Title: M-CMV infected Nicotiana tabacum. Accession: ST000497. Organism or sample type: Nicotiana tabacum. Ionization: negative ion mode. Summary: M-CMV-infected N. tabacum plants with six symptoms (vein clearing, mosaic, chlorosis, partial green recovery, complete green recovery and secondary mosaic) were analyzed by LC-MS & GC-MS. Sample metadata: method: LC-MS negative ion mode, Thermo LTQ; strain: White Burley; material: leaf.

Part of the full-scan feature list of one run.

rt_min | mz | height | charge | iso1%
3.11 | 645.1 | 2.6e3 | 1 | 38
3.11 | 479.3 | 2.5e3 | - | -
3.11 | 435.3 | 1.1e3 | - | -
3.11 | 86.1 | 1.1e3 | - | -
3.13 | 319.3 | 2.0e3 | - | -
3.13 | 636.4 | 1.0e3 | 1 | 54
3.14 | 214.2 | 4.6e3 | - | -
3.14 | 869.3 | 4.2e3 | 1 | 52
3.14 | 409.2 | 1.0e3 | - | -
3.14 | 459.3 | 8.6e2 | - | -
3.14 | 207.0 | 3.8e3 | - | -
3.14 | 430.1 | 1.4e3 | - | -
3.14 | 643.3 | 1.2e3 | - | -
3.14 | 391.3 | 9.6e2 | - | -
3.14 | 523.4 | 8.2e2 | 1 | 42
3.15 | 501.4 | 9.9e2 | - | -
3.15 | 760.4 | 8.8e2 | - | -
3.15 | 210.1 | 8.4e2 | - | -
3.15 | 366.2 | 7.3e2 | - | -
3.16 | 359.3 | 3.7e3 | - | -
3.16 | 425.2 | 1.9e3 | - | -
3.16 | 480.4 | 1.8e3 | - | -
3.16 | 393.3 | 1.7e3 | - | -
3.16 | 168.1 | 1.4e3 | - | -
3.16 | 629.8 | 9.6e2 | - | -
3.17 | 327.3 | 3.1e3 | - | -
3.17 | 684.5 | 2.6e3 | 1 | 50
3.17 | 280.1 | 2.2e3 | - | -
3.17 | 422.1 | 1.7e3 | - | -
3.17 | 335.3 | 1.7e3 | - | -
3.17 | 289.1 | 1.5e3 | - | -
3.17 | 314.2 | 1.5e3 | - | -
3.17 | 424.2 | 1.5e3 | - | -
3.17 | 302.1 | 1.3e3 | - | -
3.17 | 672.6 | 1.3e3 | - | -
3.17 | 305.2 | 1.3e3 | - | -
3.17 | 277.3 | 1.2e3 | - | -
3.17 | 542.2 | 1.0e3 | - | -
3.17 | 693.3 | 9.2e2 | - | -
3.17 | 503.3 | 8.6e2 | - | -
3.17 | 495.3 | 8.3e2 | - | -
3.17 | 472.4 | 8.1e2 | - | -
3.17 | 514.3 | 7.7e2 | - | -
3.17 | 328.1 | 5.4e3 | 1 | 33
3.17 | 325.9 | 5.2e3 | - | -
3.17 | 754.0 | 4.9e3 | 1 | 35
3.17 | 507.1 | 4.6e3 | 1 | 25
3.17 | 511.1 | 4.5e3 | 1 | 26
3.17 | 752.0 | 4.0e3 | 1 | 39
3.17 | 287.8 | 3.7e3 | - | -
3.17 | 289.9 | 3.5e3 | - | -
3.17 | 313.0 | 3.2e3 | - | -
3.17 | 996.8 | 2.9e3 | - | -
3.17 | 555.3 | 2.5e3 | - | -
3.17 | 764.3 | 2.2e3 | - | -
3.17 | 756.0 | 2.1e3 | - | -
3.17 | 303.3 | 1.7e3 | - | -
3.17 | 160.3 | 1.7e3 | - | -
3.17 | 527.1 | 1.6e3 | 1 | 39
3.17 | 474.4 | 1.5e3 | - | -
3.17 | 521.2 | 1.5e3 | - | -
3.17 | 768.1 | 1.5e3 | - | -
3.17 | 278.1 | 1.3e3 | - | -
3.17 | 776.0 | 1.3e3 | - | -
3.17 | 770.1 | 1.3e3 | 1 | 61
3.17 | 663.2 | 1.3e3 | - | -
3.17 | 674.3 | 1.3e3 | - | -
3.17 | 316.2 | 1.2e3 | - | -
3.17 | 772.0 | 1.2e3 | - | -
3.17 | 282.3 | 1.1e3 | - | -
3.17 | 774.0 | 1.1e3 | 1 | 65
3.17 | 349.2 | 8.9e2 | - | -
3.17 | 632.0 | 8.2e2 | - | -
3.17 | 390.2 | 7.2e2 | - | -
3.18 | 779.1 | 5.3e3 | - | -
3.18 | 656.0 | 2.8e3 | 1 | 29
3.18 | 653.9 | 2.6e3 | - | -
3.18 | 673.4 | 1.7e3 | - | -
3.18 | 709.4 | 1.5e3 | - | -
3.18 | 471.2 | 1.4e3 | - | -
3.18 | 358.3 | 1.1e3 | - | -
3.18 | 426.3 | 9.2e2 | - | -
3.18 | 428.2 | 7.9e2 | - | -
3.18 | 758.2 | 7.3e2 | - | -
3.19 | 228.1 | 5.6e3 | - | -
3.19 | 411.3 | 2.6e3 | 1 | 38
3.19 | 456.6 | 1.4e3 | - | -
3.19 | 543.3 | 1.4e3 | 1 | 42
3.19 | 442.5 | 1.4e3 | - | -
3.19 | 499.1 | 1.3e3 | - | -
3.19 | 82.5 | 1.1e3 | - | -
3.19 | 361.3 | 9.6e2 | - | -
3.19 | 310.1 | 9.1e2 | - | -
3.19 | 460.3 | 8.1e2 | - | -
3.20 | 300.3 | 4.0e3 | 1 | 28
3.20 | 254.4 | 2.2e3 | - | -
3.20 | 725.4 | 2.0e3 | 1 | 52
3.20 | 839.4 | 1.9e3 | 1 | 38
3.20 | 317.3 | 1.8e3 | - | -
3.20 | 504.3 | 1.2e3 | - | -
3.20 | 400.2 | 8.4e2 | - | -
3.21 | 321.2 | 7.7e2 | - | -
3.21 | 229.2 | 6.7e3 | 1 | 20
3.21 | 275.1 | 4.2e3 | 1 | 14
3.21 | 525.9 | 1.5e3 | - | -
3.21 | 686.4 | 1.1e3 | - | -
3.21 | 371.0 | 9.0e2 | - | -
3.21 | 523.2 | 8.2e2 | - | -
3.21 | 556.4 | 7.6e2 | - | -
3.22 | 501.1 | 5.1e3 | 1 | 27
3.22 | 444.2 | 2.3e3 | - | -
3.22 | 497.0 | 1.4e3 | - | -
3.22 | 416.3 | 1.3e3 | - | -
3.22 | 467.3 | 1.1e3 | - | -
3.22 | 376.4 | 9.3e2 | - | -
3.24 | 315.3 | 6.3e3 | - | -
3.24 | 348.8 | 1.5e3 | - | -
3.24 | 720.4 | 1.4e3 | 1 | 45
3.24 | 294.2 | 9.5e2 | - | -
3.24 | 742.4 | 8.6e2 | 1 | 69
3.24 | 389.1 | 7.1e2 | - | -
3.25 | 598.2 | 4.8e3 | 1 | 28
3.25 | 571.1 | 3.1e3 | 1 | 32
3.25 | 90.2 | 2.5e3 | - | -
3.25 | 573.2 | 1.9e3 | - | -
3.25 | 557.1 | 1.7e3 | - | -
3.25 | 447.2 | 1.5e3 | - | -
3.25 | 597.4 | 1.1e3 | - | -
3.26 | 341.4 | 2.0e3 | - | -
3.26 | 615.3 | 1.5e3 | - | -
3.26 | 435.4 | 1.2e3 | - | -
3.26 | 451.3 | 1.1e3 | - | -
3.26 | 364.3 | 8.1e2 | - | -
3.27 | 731.1 | 4.3e3 | 1 | 39
3.27 | 684.4 | 2.3e3 | - | -
3.27 | 387.1 | 2.2e3 | 1 | 30
3.27 | 585.1 | 1.6e3 | 1 | 59
3.27 | 289.2 | 9.0e2 | - | -
3.27 | 110.1 | 7.5e2 | - | -
3.27 | 381.2 | 5.7e3 | 1 | 24
3.27 | 187.1 | 3.6e3 | - | -
3.27 | 821.4 | 1.9e3 | - | -
3.27 | 347.4 | 1.3e3 | - | -
3.28 | 423.2 | 6.7e3 | 1 | 22
3.28 | 907.2 | 3.3e3 | 1 | 46
3.28 | 730.4 | 1.8e3 | - | -
3.28 | 625.4 | 7.3e2 | - | -
3.29 | 577.2 | 1.2e3 | - | -
3.29 | 499.1 | 9.0e2 | - | -
3.29 | 478.6 | 8.2e2 | - | -
3.29 | 406.4 | 7.7e2 | - | -
3.30 | 353.2 | 3.2e3 | - | -
3.30 | 502.1 | 2.5e3 | 1 | 30
3.30 | 209.1 | 2.2e3 | - | -
3.30 | 527.3 | 1.5e3 | 1 | 49
3.30 | 476.4 | 1.1e3 | - | -
3.30 | 174.1 | 1.0e3 | - | -
3.30 | 210.1 | 8.4e2 | - | -
3.31 | 449.2 | 2.1e3 | - | -
3.31 | 475.3 | 1.8e3 | - | -
3.31 | 501.4 | 1.1e3 | - | -
3.31 | 563.5 | 7.2e2 | - | -
3.31 | 521.1 | 4.3e3 | 1 | 26
3.31 | 429.2 | 2.2e3 | - | -
3.31 | 805.3 | 2.1e3 | 1 | 40
3.31 | 415.3 | 1.8e3 | - | -
3.31 | 317.0 | 1.4e3 | - | -
3.31 | 479.3 | 1.1e3 | - | -
3.31 | 455.3 | 7.9e2 | - | -
3.32 | 837.3 | 4.4e3 | 1 | 51
3.32 | 323.2 | 2.1e3 | 1 | 30
3.32 | 803.0 | 1.7e3 | - | -
3.32 | 470.1 | 1.7e3 | - | -
3.32 | 224.2 | 1.2e3 | - | -
3.32 | 333.2 | 1.1e3 | - | -
3.32 | 330.2 | 1.1e3 | - | -
3.32 | 421.3 | 1.0e3 | - | -
3.32 | 524.3 | 7.4e2 | - | -
3.33 | 647.3 | 1.6e3 | - | -
3.33 | 160.2 | 1.3e3 | - | -
3.34 | 647.0 | 1.6e3 | 1 | 66
3.35 | 334.3 | 2.5e3 | 1 | 21
3.35 | 700.3 | 1.1e3 | - | -
3.35 | 720.3 | 9.4e2 | - | -
3.35 | 580.3 | 7.8e2 | - | -
3.36 | 698.3 | 2.6e3 | - | -
3.36 | 618.4 | 2.1e3 | 1 | 39
3.36 | 525.3 | 1.4e3 | 1 | 40
3.37 | 208.2 | 5.6e3 | - | -
3.37 | 209.0 | 1.6e3 | - | -
3.37 | 441.3 | 1.0e3 | - | -
3.37 | 559.4 | 8.3e2 | - | -
3.37 | 602.4 | 3.8e3 | 1 | 26
3.37 | 249.1 | 3.0e3 | - | -
3.37 | 197.1 | 2.4e3 | - | -
3.37 | 263.3 | 1.9e3 | - | -
3.37 | 480.3 | 1.3e3 | - | -
3.37 | 264.3 | 9.8e2 | - | -
3.37 | 265.2 | 9.4e2 | - | -
3.37 | 356.4 | 9.2e2 | - | -
3.37 | 411.4 | 9.1e2 | - | -
3.37 | 502.5 | 7.7e2 | - | -
3.37 | 236.3 | 7.4e2 | - | -
3.37 | 853.3 | 7.3e2 | - | -
3.38 | 447.3 | 2.6e3 | 1 | 33
3.38 | 521.2 | 1.1e3 | - | -
3.38 | 520.5 | 9.9e2 | - | -
3.39 | 431.1 | 3.2e3 | - | -
3.39 | 258.5 | 8.1e2 | - | -
3.40 | 240.1 | 5.3e3 | - | -
3.40 | 111.0 | 1.4e3 | - | -
3.40 | 686.2 | 1.1e3 | 1 | 64
3.40 | 825.3 | 1.1e3 | - | -
3.40 | 206.3 | 1.0e3 | - | -
3.40 | 616.3 | 8.1e2 | - | -
3.41 | 300.2 | 3.2e3 | - | -
3.41 | 615.3 | 1.2e3 | - | -
3.41 | 469.4 | 7.8e2 | - | -
3.41 | 226.1 | 1.4e3 | - | -
3.41 | 455.3 | 8.3e2 | - | -
3.42 | 267.1 | 1.9e3 | - | -
3.42 | 979.2 | 9.2e2 | 1 | 58
3.43 | 341.3 | 3.3e3 | - | -
3.43 | 819.1 | 2.1e3 | 1 | 66
3.43 | 344.3 | 1.9e3 | - | -
3.43 | 422.4 | 1.6e3 | - | -
3.43 | 684.3 | 1.1e3 | - | -
3.43 | 439.3 | 9.5e2 | - | -
3.43 | 202.2 | 9.2e2 | - | -
3.44 | 243.0 | 4.3e3 | - | -
3.44 | 245.1 | 4.0e3 | 1 | 20
3.44 | 504.0 | 4.0e3 | 1 | 41
3.44 | 921.1 | 3.9e3 | 1 | 55
3.44 | 569.3 | 1.8e3 | 1 | 37
3.44 | 263.3 | 1.1e3 | - | -
3.45 | 709.3 | 1.2e3 | - | -
3.45 | 677.4 | 7.8e2 | - | -
3.46 | 311.3 | 6.6e3 | - | -
3.46 | 454.2 | 3.1e3 | - | -
3.46 | 204.1 | 1.1e3 | - | -
3.46 | 236.6 | 9.4e2 | - | -
3.46 | 708.3 | 7.4e2 | - | -
3.46 | 343.3 | 6.6e3 | - | -
3.46 | 221.0 | 3.7e3 | - | -
3.46 | 317.3 | 2.3e3 | - | -
3.46 | 477.2 | 2.1e3 | 1 | 26
3.46 | 598.0 | 2.1e3 | - | -
3.46 | 518.1 | 1.8e3 | - | -
3.46 | 539.0 | 1.5e3 | - | -
3.46 | 523.2 | 9.0e2 | - | -
3.46 | 623.6 | 8.9e2 | - | -
3.46 | 258.2 | 8.0e2 | - | -
3.47 | 252.0 | 3.7e3 | - | -
3.47 | 954.2 | 1.6e3 | 1 | 47
3.47 | 501.4 | 1.0e3 | - | -
3.47 | 282.2 | 9.7e2 | - | -
3.47 | 220.3 | 8.9e2 | - | -
3.48 | 457.2 | 6.2e3 | 1 | 24
3.48 | 142.1 | 3.9e3 | - | -
3.48 | 315.2 | 2.9e3 | 1 | 28
3.48 | 419.3 | 2.6e3 | 1 | 34
3.48 | 502.1 | 2.3e3 | 1 | 44
3.48 | 500.8 | 2.0e3 | - | -
3.48 | 353.1 | 1.7e3 | - | -
3.48 | 476.6 | 7.3e2 | - | -
3.49 | 214.2 | 1.7e3 | - | -
3.49 | 514.3 | 1.5e3 | - | -
3.49 | 759.5 | 1.3e3 | - | -
3.50 | 519.1 | 4.9e3 | 1 | 30
3.50 | 525.3 | 2.1e3 | 1 | 31
3.50 | 444.3 | 1.8e3 | - | -
3.50 | 760.0 | 1.1e3 | 1 | 71
3.50 | 337.2 | 8.0e2 | - | -
3.51 | 312.3 | 1.4e3 | - | -
3.51 | 601.2 | 1.2e3 | - | -
3.51 | 295.2 | 1.1e3 | - | -
3.51 | 287.1 | 9.8e2 | - | -
3.51 | 585.0 | 8.9e2 | - | -
3.51 | 602.3 | 8.6e2 | - | -
3.51 | 486.2 | 4.4e3 | 1 | 26
3.51 | 90.2 | 2.4e3 | - | -
3.51 | 666.3 | 1.7e3 | 1 | 44
3.51 | 235.2 | 9.1e2 | - | -
3.51 | 578.2 | 8.6e2 | - | -
3.51 | 612.3 | 7.6e2 | - | -
3.52 | 625.3 | 6.3e3 | 1 | 35
3.52 | 549.3 | 3.5e3 | 1 | 32
3.52 | 517.3 | 3.0e3 | 1 | 32
3.52 | 684.4 | 2.0e3 | 1 | 57
3.52 | 603.3 | 1.4e3 | 1 | 49
3.52 | 465.3 | 8.1e2 | - | -
3.52 | 307.3 | 7.9e2 | - | -
3.52 | 358.3 | 7.9e2 | - | -
3.52 | 891.1 | 7.4e2 | - | -
3.53 | 442.3 | 4.5e3 | - | -
3.53 | 154.1 | 1.3e3 | - | -
3.53 | 231.1 | 1.3e3 | - | -
3.53 | 669.4 | 1.0e3 | 1 | 57
3.53 | 646.4 | 9.0e2 | - | -
3.53 | 416.5 | 8.0e2 | - | -
3.54 | 144.2 | 3.0e3 | - | -
3.54 | 217.1 | 1.8e3 | - | -
3.54 | 383.1 | 1.5e3 | 1 | 33
3.54 | 509.4 | 1.2e3 | 1 | 54
3.54 | 330.3 | 1.1e3 | - | -
3.54 | 335.2 | 9.1e2 | - | -
3.54 | 427.2 | 7.2e2 | - | -
3.55 | 221.0 | 3.4e3 | - | -
3.55 | 328.3 | 1.5e3 | - | -
3.55 | 429.3 | 1.5e3 | - | -
3.55 | 355.2 | 1.5e3 | - | -
3.55 | 455.2 | 1.3e3 | - | -
3.55 | 372.5 | 1.1e3 | - | -
3.55 | 539.3 | 7.4e2 | - | -
3.55 | 397.2 | 7.2e2 | - | -
3.55 | 314.4 | 1.7e3 | - | -
3.55 | 292.1 | 1.5e3 | - | -
3.56 | 686.4 | 1.1e3 | 1 | 57
3.57 | 573.4 | 3.1e3 | 1 | 39
3.57 | 243.0 | 2.2e3 | - | -
3.57 | 435.3 | 2.2e3 | 1 | 28
3.57 | 286.3 | 2.1e3 | - | -
3.57 | 241.2 | 1.9e3 | - | -
3.57 | 554.3 | 1.0e3 | - | -
3.57 | 369.2 | 9.7e2 | - | -
3.58 | 169.1 | 5.9e3 | - | -
3.58 | 341.2 | 4.8e3 | 1 | 26
3.58 | 215.2 | 4.4e3 | - | -
3.58 | 507.5 | 1.5e3 | 1 | 48
3.58 | 585.1 | 1.2e3 | 1 | 51
3.58 | 853.4 | 8.9e2 | - | -
3.58 | 400.3 | 8.5e2 | - | -
3.59 | 623.4 | 6.0e3 | 1 | 32
3.59 | 189.1 | 2.8e3 | - | -
3.59 | 490.4 | 1.9e3 | - | -
3.59 | 239.0 | 1.7e3 | - | -
3.59 | 216.0 | 1.4e3 | - | -
3.59 | 904.9 | 9.7e2 | - | -
3.59 | 273.1 | 9.1e2 | - | -
3.59 | 382.3 | 8.8e2 | - | -
3.59 | 522.3 | 8.0e2 | - | -
3.59 | 340.5 | 7.5e2 | - | -
3.59 | 675.4 | 7.3e2 | - | -
3.60 | 461.3 | 2.3e3 | - | -
3.60 | 608.4 | 2.3e3 | 1 | 34
3.60 | 440.3 | 1.1e3 | - | -
3.60 | 307.0 | 7.4e2 | - | -
3.60 | 983.3 | 2.4e3 | 1 | 66
3.60 | 401.1 | 9.0e2 | - | -
3.61 | 251.0 | 1.9e3 | - | -
3.61 | 535.3 | 1.4e3 | - | -
3.61 | 373.2 | 1.2e3 | - | -
3.61 | 597.4 | 7.5e2 | - | -
3.62 | 327.3 | 2.5e3 | - | -
3.62 | 491.4 | 1.7e3 | 1 | 34
3.62 | 354.3 | 1.2e3 | - | -
3.63 | 323.2 | 2.0e3 | - | -
3.63 | 399.3 | 1.8e3 | - | -
3.63 | 224.3 | 1.2e3 | - | -
3.63 | 400.5 | 1.0e3 | - | -
3.63 | 502.3 | 8.3e2 | - | -
3.63 | 579.3 | 7.8e2 | - | -
3.64 | 228.2 | 5.5e3 | - | -
3.64 | 494.2 | 2.7e3 | 1 | 31
3.64 | 453.3 | 1.6e3 | - | -
3.64 | 204.2 | 1.5e3 | - | -
3.64 | 232.1 | 1.2e3 | - | -
3.64 | 546.4 | 1.2e3 | 1 | 41
3.64 | 459.3 | 9.4e2 | - | -
3.64 | 511.3 | 7.6e2 | - | -
3.64 | 497.1 | 7.2e2 | - | -
3.65 | 341.2 | 5.0e3 | - | -
3.65 | 393.3 | 2.3e3 | - | -
3.65 | 601.0 | 2.0e3 | 1 | 56
3.65 | 493.3 | 1.7e3 | - | -
3.65 | 331.2 | 1.7e3 | - | -
3.65 | 371.3 | 1.6e3 | - | -
3.65 | 466.4 | 8.5e2 | - | -
3.65 | 543.3 | 8.0e2 | - | -
3.65 | 461.4 | 6.9e3 | 1 | 39
3.65 | 443.3 | 4.4e3 | - | -
3.65 | 444.4 | 3.2e3 | - | -
3.65 | 865.3 | 1.6e3 | 1 | 44
3.65 | 858.9 | 1.6e3 | 1 | 39
3.65 | 468.4 | 1.5e3 | - | -
3.65 | 261.1 | 1.4e3 | - | -
3.65 | 619.5 | 1.1e3 | 1 | 48
3.65 | 389.2 | 9.9e2 | - | -
3.65 | 531.3 | 7.6e2 | - | -
3.66 | 245.1 | 1.9e3 | 1 | 23
3.66 | 471.4 | 1.8e3 | 1 | 41
3.66 | 445.4 | 1.7e3 | - | -
3.66 | 856.6 | 1.6e3 | - | -
3.66 | 883.6 | 1.5e3 | - | -
3.66 | 580.5 | 1.3e3 | - | -
3.66 | 895.5 | 7.5e2 | - | -
3.67 | 483.3 | 3.7e3 | 1 | 31
3.67 | 598.0 | 2.9e3 | 1 | 26
3.68 | 289.2 | 3.5e3 | - | -
3.68 | 499.2 | 2.2e3 | 1 | 39
